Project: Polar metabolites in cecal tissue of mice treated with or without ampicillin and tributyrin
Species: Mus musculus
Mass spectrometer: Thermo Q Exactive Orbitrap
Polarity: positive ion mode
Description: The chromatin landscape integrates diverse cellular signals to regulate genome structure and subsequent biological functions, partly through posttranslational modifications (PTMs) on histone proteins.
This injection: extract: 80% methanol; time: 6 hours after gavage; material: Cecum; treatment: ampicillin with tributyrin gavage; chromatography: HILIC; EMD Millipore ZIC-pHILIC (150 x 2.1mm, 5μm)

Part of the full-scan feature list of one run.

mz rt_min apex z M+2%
387.169 13.91 7.4e4 - -
137.046 13.91 6.4e4 - -
773.077 13.92 5.4e5 1 27
789.049 13.92 5.6e4 - -
102.128 13.94 5.4e5 - -
56.050 13.94 2.7e5 - -
69.033 13.94 2.4e5 - -
332.075 13.94 1.5e5 - -
151.096 13.94 1.1e5 - -
72.044 13.94 1.1e5 - -
98.060 13.94 8.6e4 - -
118.122 13.94 8.4e4 - -
478.140 13.95 5.3e4 1 -
374.166 13.98 2.1e5 - -
235.101 13.98 8.4e4 - -
688.588 13.98 5.3e4 1 16
100.076 14.01 6.3e5 - -
119.089 14.01 2.8e5 - -
276.119 14.01 2.1e5 - -
147.017 14.01 1.7e5 - -
292.103 14.01 1.4e5 - -
84.081 14.01 1.2e5 - -
768.122 14.01 5.8e4 1 26
310.113 14.04 2.3e5 - -
132.056 14.04 1.4e5 - -
295.114 14.04 1.1e5 - -
138.066 14.04 1.1e5 - -
126.068 14.04 1.1e5 - -
191.164 14.04 1.0e5 - -
482.154 14.05 8.1e4 1 -
59.037 14.07 1.7e5 - -
149.077 14.07 1.6e5 - -
75.031 14.07 1.4e5 - -
85.028 14.07 1.1e5 - -
132.054 14.10 6.7e5 - -
376.051 14.10 5.8e5 - -
127.019 14.10 4.9e5 - -
358.164 14.10 1.9e5 - -
57.021 14.10 1.4e5 - -
203.114 14.10 1.4e5 - -
80.964 14.10 1.3e5 - -
191.066 14.10 1.1e5 - -
64.969 14.10 9.2e4 - -
522.121 14.11 5.2e5 1 13
751.095 14.11 3.9e5 1 26
574.095 14.11 2.9e5 1 -
647.135 14.11 2.4e5 1 20
518.093 14.11 7.7e4 1 18
56.050 14.13 5.0e5 - -
131.047 14.13 4.0e5 - -
168.044 14.13 1.5e5 - -
772.150 14.14 1.8e5 1 24
80.049 14.20 1.4e5 - -
342.129 14.20 1.1e5 - -
130.098 14.20 8.6e4 - -
345.078 14.23 1.2e5 - -
74.096 14.26 5.9e5 - -
187.144 14.26 2.6e5 - -
198.124 14.29 4.5e5 - -
161.129 14.29 2.1e5 - -
150.112 14.29 1.6e5 - -
195.123 14.29 8.4e4 - -
96.044 14.29 7.8e4 - -
664.786 14.30 7.4e4 2 -
100.050 14.32 1.1e5 - -
111.092 14.32 9.0e4 - -
119.058 14.32 8.6e4 - -
117.102 14.32 7.0e4 - -
126.077 14.32 6.1e4 - -
350.121 14.32 5.7e4 - -
140.034 14.32 5.2e4 - -
773.077 14.33 5.5e5 1 30
789.050 14.33 7.0e4 1 41
648.065 14.33 5.1e4 1 -
255.098 14.36 3.2e5 1 -
95.060 14.36 1.8e5 - -
148.097 14.36 1.8e5 - -
103.061 14.36 1.7e5 - -
125.071 14.36 1.5e5 - -
304.150 14.36 1.0e5 - -
138.066 14.36 9.3e4 - -
101.034 14.36 9.1e4 - -
240.142 14.36 8.8e4 - -
329.148 14.36 6.6e4 - -
523.049 14.36 2.8e5 1 16
539.023 14.36 1.2e5 1 24
795.060 14.36 7.9e4 1 33
633.120 14.36 6.1e4 1 -
811.032 14.36 5.9e4 1 34
758.135 14.36 5.3e4 1 -
90.091 14.39 5.9e5 - -
144.048 14.39 4.9e5 - -
157.074 14.39 1.9e5 - -
409.182 14.39 1.4e5 - -
163.978 14.39 1.2e5 - -
398.033 14.39 1.1e5 - -
145.108 14.39 1.1e5 - -
216.087 14.39 1.0e5 - -
158.154 14.39 9.4e4 - -
273.148 14.39 9.4e4 - -
